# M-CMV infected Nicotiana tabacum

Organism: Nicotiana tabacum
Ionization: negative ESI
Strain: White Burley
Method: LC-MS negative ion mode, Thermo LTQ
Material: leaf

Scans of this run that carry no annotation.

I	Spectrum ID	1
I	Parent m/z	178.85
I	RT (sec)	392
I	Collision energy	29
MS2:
88.70 : 20;
100.90 : 6;
106.58 : 5;
112.96 : 4;
116.71 : 6;
118.84 : 20;
130.96 : 4;
134.11 : 11;
134.73 : 57;
142.89 : 23;
148.60 : 8;
149.73 : 5;
158.93 : 7;
160.95 : 100;
179.02 : 5
//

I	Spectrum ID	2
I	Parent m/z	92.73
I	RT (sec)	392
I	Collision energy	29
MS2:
73.91 : 1;
92.85 : 100
//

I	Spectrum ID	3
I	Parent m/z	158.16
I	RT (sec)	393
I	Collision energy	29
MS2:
112.84 : 2;
114.01 : 1;
138.91 : 1;
140.96 : 1;
158.02 : 100
//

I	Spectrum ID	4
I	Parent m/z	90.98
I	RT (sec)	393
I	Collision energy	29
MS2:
88.89 : 1;
90.87 : 100
//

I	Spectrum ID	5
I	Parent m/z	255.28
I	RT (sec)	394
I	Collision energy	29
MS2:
86.76 : 2;
97.70 : 2;
139.00 : 2;
183.13 : 2;
191.92 : 4;
193.19 : 2;
195.31 : 2;
196.30 : 1;
201.27 : 1;
209.18 : 3;
211.04 : 21;
219.16 : 3;
222.70 : 8;
225.04 : 5;
226.97 : 2;
229.06 : 8;
230.81 : 3;
231.79 : 6;
235.03 : 1;
236.60 : 22;
237.29 : 23;
237.96 : 1;
239.61 : 2;
241.06 : 14;
241.88 : 9;
243.02 : 1;
247.97 : 1;
255.13 : 100
//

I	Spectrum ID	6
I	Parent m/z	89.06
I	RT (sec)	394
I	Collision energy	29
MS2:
87.94 : 8;
88.79 : 100
//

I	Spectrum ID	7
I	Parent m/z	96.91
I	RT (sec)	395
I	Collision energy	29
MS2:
52.71 : 4;
96.68 : 100
//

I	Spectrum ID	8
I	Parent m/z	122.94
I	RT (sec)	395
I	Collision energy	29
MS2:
58.88 : 3;
59.71 : 3;
76.93 : 4;
77.82 : 3;
93.90 : 4;
102.85 : 1;
103.91 : 4;
104.91 : 4;
122.94 : 100
//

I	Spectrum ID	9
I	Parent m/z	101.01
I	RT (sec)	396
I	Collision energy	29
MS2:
56.76 : 1;
72.71 : 1;
81.81 : 1;
100.76 : 100
//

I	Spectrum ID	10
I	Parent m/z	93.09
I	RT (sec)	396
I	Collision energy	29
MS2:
73.68 : 1;
74.92 : 1;
92.80 : 100
//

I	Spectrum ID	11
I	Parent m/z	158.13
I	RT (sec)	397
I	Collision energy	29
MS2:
97.00 : 1;
112.89 : 2;
138.97 : 1;
158.07 : 100
//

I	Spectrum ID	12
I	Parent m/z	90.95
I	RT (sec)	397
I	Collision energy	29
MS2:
58.90 : 1;
89.00 : 2;
90.75 : 100
//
